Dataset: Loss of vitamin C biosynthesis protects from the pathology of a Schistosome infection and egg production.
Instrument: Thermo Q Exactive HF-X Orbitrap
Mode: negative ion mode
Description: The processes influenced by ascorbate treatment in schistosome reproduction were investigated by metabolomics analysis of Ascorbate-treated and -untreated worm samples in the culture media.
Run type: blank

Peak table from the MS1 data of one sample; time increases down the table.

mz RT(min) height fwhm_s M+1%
319.095 5.24 2.0e5 13 -
254.035 5.24 1.8e5 5 -
272.099 5.24 1.6e5 12 -
299.006 5.24 1.3e5 15 -
203.104 5.24 1.3e5 8 -
260.036 5.24 1.2e5 22 -
262.955 5.24 1.2e5 9 -
288.077 5.24 1.2e5 12 -
283.255 5.24 1.1e5 28 -
147.030 5.24 7.2e4 10 -
137.967 5.24 7.2e4 10 -
294.094 5.24 6.8e4 8 -
181.051 5.24 6.7e4 7 -
194.046 5.24 6.6e4 14 -
226.075 5.24 6.4e4 13 -
156.955 5.24 6.2e4 14 -
278.929 5.24 6.0e4 9 -
305.023 5.24 5.8e4 45 -
250.145 5.24 5.7e4 20 -
341.077 5.24 5.2e4 5 -
354.102 5.24 5.0e4 17 -
151.040 5.26 1.6e5 13 -
234.034 5.26 1.5e5 12 -
283.164 5.26 1.2e5 7 -
238.994 5.26 1.0e5 17 -
275.048 5.26 6.0e4 8 -
170.080 5.26 5.9e4 12 -
263.013 5.26 5.8e4 9 -
221.025 5.26 5.2e4 30 -
232.975 5.28 1.2e6 5 -
231.979 5.28 1.1e5 5 -
96.969 5.28 7.8e4 14 -
144.002 5.30 4.6e5 8 -
119.036 5.30 3.5e5 9 -
130.115 5.30 2.7e5 10 -
174.012 5.30 1.8e5 8 -
141.049 5.30 1.8e5 23 -
227.016 5.30 1.3e5 7 -
130.090 5.30 1.2e5 12 -
191.039 5.30 1.1e5 8 -
